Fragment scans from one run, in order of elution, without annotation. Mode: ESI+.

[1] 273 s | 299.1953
{257.2478 [999] 258.2486 [234] 275.2584 [231] 239.2370 [179] 107.0867 [176] 240.2328 [110] 153.1272 [96] 272.2656 [90] 281.1819 [83] 103.0760 [79]}

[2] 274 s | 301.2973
{240.2323 [999] 241.2351 [178] 258.2525 [96] 259.2480 [82] 276.2623 [76] 285.2766 [64] 242.2405 [53] 241.2768 [49] 239.1733 [45] 263.0155 [45]}

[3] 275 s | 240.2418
{163.0765 [999] 106.0379 [423] 105.0330 [372] 221.1101 [355] 238.1873 [355] 185.1311 [339] 189.0306 [339] 195.1699 [339] 183.1723 [322] 217.0755 [322]}

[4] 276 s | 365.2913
{262.2169 [999] 307.2753 [716] 240.2323 [603] 215.1640 [471] 195.1061 [434] 95.0825 [396] 207.1301 [396] 266.0260 [377] 157.1203 [358] 219.9557 [358]}

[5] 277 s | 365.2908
{363.2487 [999] 262.2153 [710] 253.1466 [688] 117.0673 [577] 115.0753 [555] 215.1669 [555] 327.7056 [533] 137.0722 [511] 159.0827 [511] 315.7454 [511]}

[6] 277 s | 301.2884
{240.2317 [999] 301.2842 [206] 241.2349 [135] 257.2430 [99] 285.2793 [83] 258.2534 [73] 260.1152 [71] 175.0810 [52] 263.1607 [50] 118.0676 [47]}

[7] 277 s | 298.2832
{257.2462 [999] 240.2326 [260] 258.2518 [212] 275.2577 [165] 111.1174 [87] 159.1379 [67] 203.1861 [67] 229.1192 [67] 120.0743 [64] 239.2404 [64]}

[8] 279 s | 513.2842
{329.2106 [999] 495.3354 [756] 288.1523 [658] 395.2645 [658] 125.0974 [560] 164.0458 [560] 261.1102 [560] 273.1685 [560] 101.0633 [512] 241.0526 [512]}

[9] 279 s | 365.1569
{243.0973 [999] 222.0750 [812] 131.0811 [749] 117.0307 [718] 210.0791 [718] 271.0531 [718] 305.1802 [718] 300.1269 [687] 222.0424 [656] 231.1249 [625]}

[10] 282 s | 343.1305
{163.0761 [999] 135.0417 [677] 327.0846 [618] 240.2336 [584] 153.0178 [542] 328.0916 [432] 125.0259 [381] 105.0323 [356] 211.0738 [322] 257.0842 [322]}

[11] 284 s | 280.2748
{95.0883 [999] 265.1462 [930] 183.9158 [895] 121.1048 [861] 249.2424 [827] 251.1293 [827] 174.1352 [792] 161.1279 [758] 271.1219 [758] 123.0798 [723]}

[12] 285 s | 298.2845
{257.2480 [999] 258.2506 [356] 275.2581 [338] 280.2620 [301] 139.1071 [156] 239.2372 [145] 279.2289 [145] 298.2801 [134] 241.7600 [102] 263.0090 [98]}

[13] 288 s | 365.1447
{95.0844 [999] 139.0766 [959] 215.1028 [959] 275.1686 [919] 127.1157 [879] 191.0698 [879] 252.1732 [839] 305.1107 [839] 111.0775 [759] 135.0130 [759]}

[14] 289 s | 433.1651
{345.0568 [999] 431.1299 [759] 403.1031 [679] 418.1296 [447] 183.0291 [431] 387.0784 [391] 431.2387 [344] 289.0741 [311] 373.0544 [304] 233.0766 [296]}

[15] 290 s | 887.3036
{455.1306 [999] 425.0866 [393] 456.1349 [380] 474.1395 [109] 457.1352 [96] 473.1387 [80] 590.3679 [78] 429.2636 [75] 383.0709 [72] 440.1057 [65]}

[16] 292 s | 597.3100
{421.2606 [999] 154.9745 [905] 559.2983 [874] 581.3763 [812] 107.0887 [749] 171.1077 [749] 227.1343 [749] 281.9391 [749] 442.9312 [749] 563.3389 [749]}

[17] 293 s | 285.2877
{177.1680 [999] 201.1891 [631] 153.1656 [578] 268.1901 [578] 270.1439 [578] 230.1164 [552] 264.0483 [552] 107.9691 [526] 122.1046 [526] 131.1097 [526]}

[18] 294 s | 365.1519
{121.0654 [999] 211.0773 [963] 135.0476 [928] 316.1411 [892] 354.6667 [785] 359.2381 [785] 363.2153 [785] 180.8548 [749] 137.1350 [714] 217.1985 [714]}

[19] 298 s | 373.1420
{271.0565 [999] 343.0905 [832] 229.0530 [740] 283.0598 [703] 357.1836 [703] 183.0293 [684] 255.0672 [629] 327.0401 [555] 268.0761 [537] 177.1680 [518]}

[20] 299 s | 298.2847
{257.2481 [999] 280.2630 [410] 275.2560 [215] 258.2507 [170] 239.2372 [167] 281.2679 [110] 163.0759 [79] 95.0838 [74] 101.0588 [63] 251.2585 [58]}

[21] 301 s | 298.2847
{257.2476 [999] 275.2583 [217] 239.2337 [201] 163.0744 [182] 258.2503 [163] 280.2587 [126] 276.2590 [104] 103.0748 [101] 258.1597 [91] 109.1021 [79]}

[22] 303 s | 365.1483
{151.0275 [999] 226.1346 [851] 319.1424 [851] 93.0347 [814] 279.1984 [777] 285.2773 [777] 117.0888 [740] 147.0373 [740] 231.0977 [740] 261.2162 [740]}

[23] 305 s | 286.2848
{268.2633 [999] 269.2679 [247] 250.2514 [194] 238.2542 [139] 139.1089 [125] 117.0920 [77] 135.1156 [73] 103.0719 [68] 111.1173 [64] 239.2580 [64]}

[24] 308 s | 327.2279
{285.2803 [999] 268.2626 [757] 286.2788 [157] 303.2920 [157] 153.1293 [153] 280.2025 [149] 181.1659 [104] 267.2667 [97] 101.0573 [93] 109.1020 [93]}

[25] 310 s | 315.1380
{300.2880 [999] 282.2780 [702] 149.0587 [440] 313.3189 [252] 105.0322 [183] 279.2368 [148] 252.2722 [139] 100.9354 [134] 295.2326 [134] 115.0773 [124]}

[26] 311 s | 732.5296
{318.2988 [999] 316.3217 [411] 317.3287 [325] 319.3026 [321] 437.1947 [218] 393.3120 [132] 407.1994 [123] 125.0973 [107] 173.0689 [99] 670.0763 [99]}

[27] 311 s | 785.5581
{371.3265 [999] 268.2632 [989] 372.3305 [195] 269.2653 [157] 437.1987 [54] 373.3360 [48] 211.2048 [44] 270.2691 [41] 783.3937 [39] 179.0438 [36]}

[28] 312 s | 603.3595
{415.2330 [999] 397.2216 [500] 227.1283 [467] 567.3149 [437] 585.3259 [361] 416.2375 [241] 568.3163 [197] 586.3263 [187] 398.2256 [172] 228.1315 [124]}

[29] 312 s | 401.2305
{201.1140 [999] 117.0538 [383] 234.1025 [342] 173.0956 [329] 128.0589 [315] 193.1254 [315] 273.1661 [315] 163.0796 [301] 148.0830 [287] 195.1699 [287]}

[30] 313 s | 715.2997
{177.0548 [999] 145.0282 [378] 327.1580 [274] 178.0562 [211] 117.0351 [130] 137.0598 [125] 189.0922 [108] 203.1046 [105] 146.0330 [103] 149.0623 [97]}

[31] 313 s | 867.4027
{453.1654 [999] 454.1715 [359] 456.1713 [179] 455.1684 [168] 437.1917 [110] 613.7979 [99] 118.0762 [84] 226.0299 [84] 865.5137 [80] 123.0842 [77]}

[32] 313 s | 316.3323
{149.0588 [999] 106.0850 [361] 114.1048 [203] 219.0279 [188] 263.2187 [180] 125.0907 [173] 184.1315 [173] 257.1480 [173] 106.0338 [165] 243.9785 [165]}

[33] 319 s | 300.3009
{282.2796 [999] 257.2467 [599] 283.2822 [267] 275.2577 [210] 258.2496 [198] 252.2688 [134] 239.2355 [121] 285.2787 [84] 151.1447 [70] 276.2598 [69]}

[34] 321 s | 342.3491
{163.0750 [999] 296.1448 [248] 105.0354 [243] 115.0724 [231] 164.0727 [162] 325.1999 [162] 143.0935 [156] 106.0338 [139] 103.0578 [133] 121.0655 [133]}

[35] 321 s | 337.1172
{335.2202 [999] 109.1021 [269] 126.9252 [258] 175.0336 [258] 151.0947 [247] 160.9740 [236] 122.1002 [224] 194.9339 [224] 262.1972 [213]}

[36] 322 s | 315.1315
{149.0594 [999] 105.0341 [236] 150.0620 [111] 106.0348 [50] 313.1660 [40] 313.3230 [35] 195.1450 [32]}

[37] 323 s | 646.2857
{337.1051 [999] 149.0597 [845] 315.1239 [306] 105.0330 [130] 150.0631 [107] 332.1490 [84] 316.1281 [61]}

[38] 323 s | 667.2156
{353.0774 [999] 354.0806 [273] 355.0799 [239] 337.1103 [47] 421.3340 [47] 415.2266 [45] 149.0586 [43] 307.1910 [43] 407.0512 [43] 498.2247 [43]}

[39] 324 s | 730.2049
{434.0776 [999] 149.0607 [450] 416.0633 [409] 435.0735 [299] 417.0651 [251] 105.0337 [247] 337.1052 [210] 160.9903 [162] 197.0120 [136] 345.0585 [136]}

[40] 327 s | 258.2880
{135.1146 [999] 240.2721 [856] 89.0605 [685] 191.1082 [656] 164.1502 [628] 115.0733 [599] 117.0952 [599] 121.1004 [599] 163.0729 [599] 183.1050 [599]}

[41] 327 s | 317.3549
{149.0588 [999] 105.0341 [190] 150.0619 [87] 253.2540 [82] 177.1018 [66] 276.1305 [66] 141.1640 [63] 190.0707 [63] 151.0609 [61] 315.0884 [58]}

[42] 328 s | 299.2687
{257.2457 [999] 284.2939 [617] 95.0872 [174] 275.2548 [150] 239.2337 [139] 246.2289 [139] 281.2618 [135] 282.2809 [135] 258.2503 [127] 259.2528 [127]}

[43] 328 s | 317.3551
{149.0592 [999] 150.0598 [215] 105.0324 [195] 155.1418 [115] 97.1250 [93] 184.1099 [86] 172.1130 [83] 133.1023 [80] 246.2318 [80] 245.2217 [77]}

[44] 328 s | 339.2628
{337.1034 [999] 337.2200 [89] 139.9784 [64] 276.9405 [59] 141.9596 [55] 215.0619 [53] 95.9763 [50] 100.9294 [48] 239.1026 [48] 178.0928 [46]}

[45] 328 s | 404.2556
{191.1066 [999] 237.1473 [699] 135.0816 [231] 192.1090 [140] 107.0473 [118] 238.1509 [115] 173.0942 [103] 201.1496 [81] 268.1476 [57] 137.1257 [49]}

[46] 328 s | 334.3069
{149.0596 [999] 105.0339 [439] 150.0652 [165] 106.0352 [141] 263.2414 [114] 156.1275 [102] 111.1173 [94] 135.0822 [94] 143.1053 [94] 193.1586 [90]}

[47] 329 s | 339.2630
{337.1050 [999] 337.2311 [94] 141.9573 [66] 301.1990 [59] 129.9761 [50] 191.9998 [48] 276.8711 [48] 160.9689 [46] 215.0969 [46] 295.2353 [46]}

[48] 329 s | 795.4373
{409.1987 [999] 410.2015 [533] 411.2038 [140] 437.5124 [119] 450.2712 [119] 595.6839 [102] 116.1055 [97] 165.0940 [97] 411.7336 [97] 542.0944 [97]}

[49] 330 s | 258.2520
{240.2333 [999] 240.2677 [388] 241.2119 [388] 117.0894 [276] 131.1046 [276] 167.0721 [271] 163.0719 [213] 118.0935 [207] 103.0735 [175] 166.0672 [149]}

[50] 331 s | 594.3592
{337.1031 [999] 338.1055 [256] 335.2173 [215] 314.2984 [137] 395.6953 [111] 226.1196 [100] 377.2368 [97] 257.0682 [89] 195.0449 [85] 251.1638 [82]}

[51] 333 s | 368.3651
{366.1411 [999] 333.2460 [348] 247.1062 [314] 117.0336 [279] 346.0146 [267] 113.0580 [256] 133.0885 [256] 325.8544 [256] 127.1123 [244] 349.2433 [244]}

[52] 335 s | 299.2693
{257.2477 [999] 239.2363 [334] 275.2584 [327] 238.2271 [157] 159.1377 [139] 245.2240 [139] 258.2515 [132] 201.1839 [111] 139.1129 [101] 276.2578 [97]}

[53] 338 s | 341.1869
{191.1067 [999] 325.1432 [354] 163.0749 [308] 173.0968 [226] 135.0799 [218] 192.1112 [201] 174.0975 [150] 133.0649 [147] 105.0324 [139] 161.0956 [128]}

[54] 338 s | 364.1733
{105.0370 [999] 327.2772 [570] 194.1102 [523] 267.0612 [523] 172.9538 [500] 213.1824 [500] 265.0862 [500] 341.1235 [500] 122.0825 [476] 173.1343 [476]}

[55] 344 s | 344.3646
{163.0750 [999] 105.0333 [500] 149.0594 [412] 119.0461 [278] 151.0714 [198] 123.0842 [190] 191.0726 [182] 342.3777 [167] 126.0063 [159] 235.0374 [159]}

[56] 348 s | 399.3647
{296.2935 [999] 282.2809 [293] 297.2997 [176] 397.1558 [142] 397.3434 [134] 322.1540 [117] 396.7997 [117] 374.0268 [100] 253.9853 [96] 316.0065 [96]}

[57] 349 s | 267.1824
{98.9845 [999] 155.0470 [391] 135.1146 [158] 205.1974 [122] 219.0513 [82] 201.0345 [76] 228.0431 [72] 245.1101 [66] 249.1388 [66] 265.0896 [66]}

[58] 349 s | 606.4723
{374.3270 [999] 340.3611 [916] 598.4419 [853] 311.6850 [708] 391.3806 [666] 232.2082 [562] 600.6876 [541] 112.0793 [520] 449.2930 [520] 284.1467 [500]}

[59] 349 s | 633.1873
{307.0942 [999] 349.0580 [430] 308.0984 [261] 631.4442 [172] 227.2004 [156] 296.3295 [120] 630.9435 [109] 365.1353 [105] 350.0621 [91] 163.0768 [87]}

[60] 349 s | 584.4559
{576.4294 [999] 261.1119 [673] 575.9228 [574] 133.0826 [425] 374.3176 [336] 460.3936 [326] 340.3568 [316] 576.9233 [277] 580.3722 [267] 223.0626 [247]}

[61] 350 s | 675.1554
{349.0606 [999] 350.0612 [160] 227.2002 [118] 328.0810 [87] 351.0667 [80] 133.0885 [70] 368.0714 [61] 367.0666 [59] 337.1042 [52] 215.0240 [50]}

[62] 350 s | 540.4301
{531.8975 [999] 532.3995 [307] 532.8964 [249] 289.6820 [243] 393.2038 [206] 510.0034 [190] 537.3831 [180] 292.2148 [175] 424.2938 [159] 204.1677 [153]}

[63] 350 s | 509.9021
{296.3320 [999] 340.3533 [737] 402.3578 [524] 196.1405 [508] 130.1235 [491] 297.3366 [491] 347.2807 [491] 485.8105 [491] 141.1121 [459] 476.8519 [459]}

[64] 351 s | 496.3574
{184.0719 [999] 104.1060 [748] 487.8682 [630] 133.0849 [379] 125.0000 [296] 324.7739 [262] 185.0749 [251] 478.3339 [240] 488.3756 [195] 479.3438 [184]}

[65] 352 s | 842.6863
{336.2425 [999] 296.3311 [753] 380.2617 [609] 278.1960 [478] 292.2134 [463] 282.3205 [420] 620.4929 [391] 251.1513 [348] 382.3864 [348] 247.0876 [304]}

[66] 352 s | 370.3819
{368.3565 [999] 278.2291 [832] 155.0162 [766] 249.1200 [766] 347.9776 [766] 107.0867 [733] 133.0885 [733] 182.0627 [699] 197.1218 [699] 243.2151 [699]}

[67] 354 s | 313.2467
{149.0588 [999] 105.0341 [365] 311.2616 [288] 193.1585 [250] 119.0865 [231] 105.0493 [221] 137.1349 [221] 99.0784 [211] 117.0715 [211] 137.1000 [211]}

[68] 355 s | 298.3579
{257.2489 [999] 275.2584 [886] 239.2364 [452] 258.2477 [309] 109.1010 [238] 266.1718 [155] 95.0805 [149] 279.2415 [149] 125.0974 [143] 139.1446 [137]}

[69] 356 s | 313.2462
{149.0605 [999] 123.0820 [491] 168.0681 [442] 105.0326 [426] 295.0372 [409] 106.0870 [360] 297.0863 [360] 115.0582 [344] 127.9891 [344] 163.1481 [344]}

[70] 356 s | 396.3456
{379.3046 [999] 239.1514 [388] 177.1120 [222] 380.3133 [185] 133.0871 [168] 273.2430 [89] 335.2787 [85] 381.3192 [81] 240.1529 [70] 117.0880 [65]}

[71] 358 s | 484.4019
{467.3586 [999] 327.1991 [368] 133.0845 [305] 468.3569 [273] 273.2443 [207] 141.1640 [147] 229.2167 [137] 478.8690 [137] 328.2047 [130] 469.3603 [130]}

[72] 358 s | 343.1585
{163.0759 [999] 105.0341 [416] 164.0789 [118] 305.1811 [64] 341.2064 [64] 251.2236 [49] 263.0154 [49] 149.1300 [47] 341.2488 [42] 340.3412 [39]}

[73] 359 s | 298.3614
{257.2457 [999] 275.2611 [278] 239.2380 [141] 103.0739 [105] 259.2612 [88] 141.1356 [76] 258.2511 [76] 158.1886 [73] 95.0843 [64] 187.1665 [64]}

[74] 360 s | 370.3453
{353.2724 [999] 105.0758 [764] 265.2579 [705] 149.1349 [676] 199.0525 [676] 251.2392 [676] 350.1683 [676] 311.3060 [646] 125.1284 [617] 252.2394 [617]}

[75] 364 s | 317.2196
{177.0919 [999] 178.0904 [107] 105.0338 [104] 106.0358 [97] 263.2365 [97] 149.0605 [91] 185.9895 [57] 268.0988 [57] 135.1215 [55] 149.1252 [55]}

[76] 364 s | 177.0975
{105.0336 [999] 123.0443 [249] 106.0358 [177] 124.0300 [101] 142.0939 [97] 114.9708 [93] 133.1000 [93]}

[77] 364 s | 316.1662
{177.0910 [999] 105.0339 [301] 178.0931 [188] 149.0593 [150] 129.1320 [59] 150.0638 [57] 106.0369 [55] 189.1672 [51] 127.1134 [48] 176.0846 [48]}

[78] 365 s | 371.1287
{163.0751 [999] 105.0334 [635] 283.2596 [201] 164.0775 [121] 310.0903 [116] 237.0054 [113] 368.1461 [94] 369.3535 [91] 163.0058 [88] 337.0349 [88]}

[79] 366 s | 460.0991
{191.1062 [999] 309.2063 [360] 192.1096 [265] 338.0475 [257] 323.1640 [224] 163.0768 [216] 105.0310 [164] 328.0573 [164] 107.0479 [142] 135.0795 [142]}

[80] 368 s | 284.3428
{103.0750 [999] 167.1444 [962] 109.1061 [888] 98.9695 [814] 139.0741 [814] 264.2387 [814] 141.0931 [777] 163.1429 [777] 246.2318 [777] 265.2527 [777]}

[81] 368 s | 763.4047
{421.2326 [999] 422.2372 [259] 365.1364 [108] 221.0555 [62] 423.2427 [60] 146.9798 [48] 366.1380 [38] 321.1389 [37]}

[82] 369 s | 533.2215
{362.1275 [999] 503.1335 [142] 363.1309 [130] 163.0746 [118] 399.1121 [84] 105.0331 [81] 381.1032 [69] 521.1460 [62] 319.0464 [50] 504.1416 [38]}

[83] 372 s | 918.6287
{789.9921 [999] 677.9761 [762] 565.9623 [501] 321.9302 [420] 545.9578 [348] 657.9731 [280] 790.9961 [261] 247.9318 [251] 453.9470 [243] 319.9359 [213]}

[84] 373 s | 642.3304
{313.1433 [999] 335.1258 [852] 205.0864 [591] 314.1479 [204] 149.0223 [201] 91.0544 [108] 239.0693 [83] 206.0880 [78] 150.0297 [49] 336.1247 [42]}

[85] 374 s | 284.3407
{177.0515 [999] 177.1150 [959] 156.1771 [919] 242.1031 [879] 246.2319 [879] 255.2544 [879] 261.9266 [839] 209.1119 [799] 249.0634 [799] 154.1290 [759]}

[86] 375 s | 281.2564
{149.0225 [999] 105.0704 [418] 179.1476 [245] 245.1349 [245] 151.1520 [236] 279.1473 [236] 177.1706 [227] 167.0412 [209] 165.1272 [200] 111.0481 [191]}

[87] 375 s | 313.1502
{149.0237 [999] 91.0544 [401] 149.0594 [171] 150.0261 [74] 92.0572 [69] 145.0981 [54] 123.0832 [40] 138.0912 [40] 311.2906 [40] 107.0887 [38]}

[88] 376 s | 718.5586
{701.5052 [999] 219.0954 [734] 297.2443 [705] 437.2253 [705] 338.7783 [676] 365.1329 [676] 372.2372 [676] 672.4302 [676] 716.4739 [676] 145.0981 [646]}

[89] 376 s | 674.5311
{365.1357 [999] 657.4771 [776] 366.1345 [479] 658.4800 [462] 671.3911 [347] 287.2492 [256] 189.1043 [248] 335.1805 [231] 336.1303 [223] 601.3890 [223]}

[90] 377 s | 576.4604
{567.9252 [999] 301.1408 [858] 568.9266 [416] 365.1311 [408] 568.4277 [408] 444.3966 [300] 261.1196 [275] 457.4333 [250] 332.2031 [233] 290.1839 [225]}

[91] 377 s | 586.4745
{569.4271 [999] 133.0857 [564] 570.4308 [342] 415.2596 [314] 243.2315 [296] 294.7557 [287] 571.4336 [277] 397.2448 [259] 177.1151 [250] 238.1289 [250]}

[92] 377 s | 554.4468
{546.4127 [999] 545.9103 [886] 448.8546 [395] 546.9104 [314] 551.3835 [274] 444.3919 [266] 460.3947 [242] 402.3566 [234] 520.4289 [226] 477.0420 [210]}

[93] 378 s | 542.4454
{525.4018 [999] 526.3998 [263] 287.2581 [235] 177.1142 [179] 243.2320 [174] 507.4943 [169] 371.2291 [146] 133.0836 [143] 265.1580 [138] 261.1109 [135]}

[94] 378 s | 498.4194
{481.3714 [999] 482.3790 [471] 133.0850 [244] 287.2579 [234] 327.2038 [167] 483.3779 [167] 221.1420 [157] 199.2012 [124] 265.1724 [124] 134.0876 [117]}

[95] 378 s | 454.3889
{437.3470 [999] 283.1717 [335] 243.2320 [273] 438.3481 [236] 177.1128 [161] 265.1634 [155] 439.3471 [136] 133.0864 [133] 221.1392 [133] 349.2969 [112]}

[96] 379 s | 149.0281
{121.0289 [999] 130.9662 [418] 105.0330 [176] 93.0347 [163] 122.0347 [163] 113.9604 [150]}

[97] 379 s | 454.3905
{437.3485 [999] 283.1758 [504] 438.3565 [273] 133.0860 [248] 371.1602 [201] 177.1151 [192] 199.2079 [158] 243.2324 [149] 155.1770 [124] 284.1843 [115]}

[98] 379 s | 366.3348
{349.2949 [999] 350.2981 [315] 195.1220 [291] 107.0685 [254] 243.2409 [224] 324.3242 [200] 205.0607 [163] 306.2716 [139] 161.1051 [133] 245.2284 [133]}

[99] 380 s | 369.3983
{195.1198 [999] 91.0614 [913] 324.3297 [856] 350.2948 [828] 227.1292 [799] 106.0501 [685] 196.1357 [685] 325.3284 [628] 133.0885 [599] 141.0908 [599]}

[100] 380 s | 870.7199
{424.2936 [999] 324.3650 [678] 336.2368 [642] 380.2689 [606] 867.5441 [589] 282.3196 [571] 292.2110 [535] 316.1869 [464] 648.5324 [464] 619.4159 [446]}

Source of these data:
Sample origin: Homo sapiens
Acquired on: maXis
This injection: material: skin swab
Data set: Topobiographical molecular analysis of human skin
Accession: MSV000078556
